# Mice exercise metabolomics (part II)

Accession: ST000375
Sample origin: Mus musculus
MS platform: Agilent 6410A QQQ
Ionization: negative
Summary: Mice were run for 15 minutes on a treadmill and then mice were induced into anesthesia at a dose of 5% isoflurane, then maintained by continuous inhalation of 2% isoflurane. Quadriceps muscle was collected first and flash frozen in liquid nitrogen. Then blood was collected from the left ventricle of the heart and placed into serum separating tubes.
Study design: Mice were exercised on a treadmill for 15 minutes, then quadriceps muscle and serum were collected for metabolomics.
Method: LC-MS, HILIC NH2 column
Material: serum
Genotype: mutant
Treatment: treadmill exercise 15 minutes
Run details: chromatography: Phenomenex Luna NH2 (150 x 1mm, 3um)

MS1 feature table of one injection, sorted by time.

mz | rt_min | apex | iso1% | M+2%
288.911 | 15.71 | 1.3e3 | - | -
310.795 | 15.71 | 8.9e2 | - | -
261.060 | 15.73 | 1.7e3 | - | -
199.807 | 15.73 | 1.7e3 | - | -
136.894 | 15.73 | 1.3e3 | - | -
259.127 | 15.73 | 1.1e3 | - | -
281.000 | 15.73 | 9.2e2 | - | -
288.066 | 15.73 | 8.4e2 | - | -
250.983 | 15.75 | 1.3e3 | - | -
171.141 | 15.75 | 1.1e3 | - | -
328.062 | 15.75 | 8.2e2 | - | -
154.949 | 15.76 | 3.3e3 | - | -
489.278 | 15.76 | 1.1e3 | - | -
245.112 | 15.76 | 1.1e3 | - | -
192.960 | 15.76 | 8.4e2 | - | -
345.094 | 15.78 | 1.3e3 | - | -
339.036 | 15.80 | 1.5e3 | - | -
156.995 | 15.80 | 1.3e3 | - | -
444.241 | 15.80 | 8.3e2 | - | -
188.904 | 15.80 | 8.2e2 | - | -
285.208 | 15.80 | 8.0e2 | - | -
136.939 | 15.81 | 1.5e3 | - | -
327.020 | 15.81 | 1.1e3 | - | -
399.103 | 15.83 | 1.2e3 | - | -
263.050 | 15.83 | 1.1e3 | - | -
115.078 | 15.83 | 1.0e3 | - | -
286.913 | 15.85 | 2.4e3 | - | -
110.901 | 15.85 | 1.4e3 | - | -
263.116 | 15.85 | 1.0e3 | - | -
261.063 | 15.88 | 2.0e3 | - | -
274.057 | 15.88 | 1.6e3 | - | -
331.109 | 15.88 | 1.2e3 | - | -
201.080 | 15.90 | 1.5e3 | - | -
288.973 | 15.90 | 8.2e2 | - | -
274.107 | 15.90 | 8.2e2 | - | -
325.167 | 15.91 | 1.5e3 | - | -
174.957 | 15.91 | 8.9e2 | - | -
248.048 | 15.93 | 1.4e3 | - | -
325.172 | 15.93 | 1.3e3 | - | -
243.159 | 15.93 | 1.3e3 | - | -
176.046 | 15.93 | 1.3e3 | - | -
258.927 | 15.93 | 1.1e3 | - | -
219.084 | 15.93 | 8.8e2 | - | -
330.086 | 15.93 | 8.1e2 | - | -
130.056 | 15.95 | 2.7e3 | - | -
205.073 | 15.95 | 1.4e3 | - | -
132.939 | 15.96 | 2.3e3 | - | -
203.092 | 15.96 | 1.8e3 | - | -
217.111 | 15.96 | 1.1e3 | - | -
116.028 | 15.96 | 7.8e2 | - | -
161.048 | 16.00 | 2.2e3 | - | -
211.059 | 16.00 | 1.9e3 | - | -
215.132 | 16.01 | 2.0e3 | - | -
125.101 | 16.01 | 1.1e3 | - | -
195.817 | 16.03 | 1.9e3 | - | -
110.905 | 16.03 | 1.1e3 | - | -
651.101 | 16.05 | 8.2e2 | - | -
176.058 | 16.06 | 1.0e3 | - | -
600.121 | 16.06 | 8.1e2 | - | -
116.971 | 16.08 | 1.7e3 | - | -
188.914 | 16.08 | 1.0e3 | - | -
156.999 | 16.08 | 1.0e3 | - | -
112.906 | 16.08 | 9.4e2 | - | -
344.042 | 16.10 | 1.7e3 | - | -
236.999 | 16.10 | 1.6e3 | - | -
258.935 | 16.10 | 1.2e3 | - | -
136.901 | 16.10 | 1.1e3 | - | -
241.013 | 16.10 | 9.3e2 | - | -
246.906 | 16.10 | 8.2e2 | - | -
74.034 | 16.11 | 2.7e3 | - | -
136.036 | 16.11 | 2.1e3 | - | -
629.141 | 16.11 | 1.0e3 | - | -
177.052 | 16.11 | 8.7e2 | - | -
170.981 | 16.13 | 1.4e3 | - | -
72.978 | 16.13 | 9.5e2 | - | -
624.059 | 16.15 | 2.9e3 | 29 | -
61.001 | 16.15 | 1.6e3 | - | -
152.056 | 16.15 | 8.5e2 | - | -
697.988 | 16.15 | 7.8e2 | - | -
564.071 | 16.16 | 9.5e2 | - | -
572.087 | 16.18 | 2.7e3 | - | -
236.874 | 16.18 | 1.7e3 | - | -
115.086 | 16.18 | 9.9e2 | - | -
188.990 | 16.20 | 1.1e3 | - | -
157.134 | 16.21 | 1.5e3 | - | -
143.118 | 16.21 | 1.1e3 | - | -
285.107 | 16.21 | 1.0e3 | - | -
154.950 | 16.25 | 3.3e3 | - | -
644.036 | 16.25 | 2.9e3 | 21 | 17
286.973 | 16.25 | 1.5e3 | - | -
233.932 | 16.25 | 1.1e3 | - | -
110.906 | 16.25 | 8.8e2 | - | -
138.947 | 16.25 | 8.4e2 | - | -
132.947 | 16.26 | 2.2e3 | - | -
162.846 | 16.26 | 1.5e3 | - | -
459.037 | 16.26 | 1.4e3 | - | -
305.053 | 16.26 | 1.0e3 | - | -
300.061 | 16.26 | 1.0e3 | - | -
136.941 | 16.26 | 9.5e2 | - | -
114.934 | 16.26 | 8.8e2 | - | -
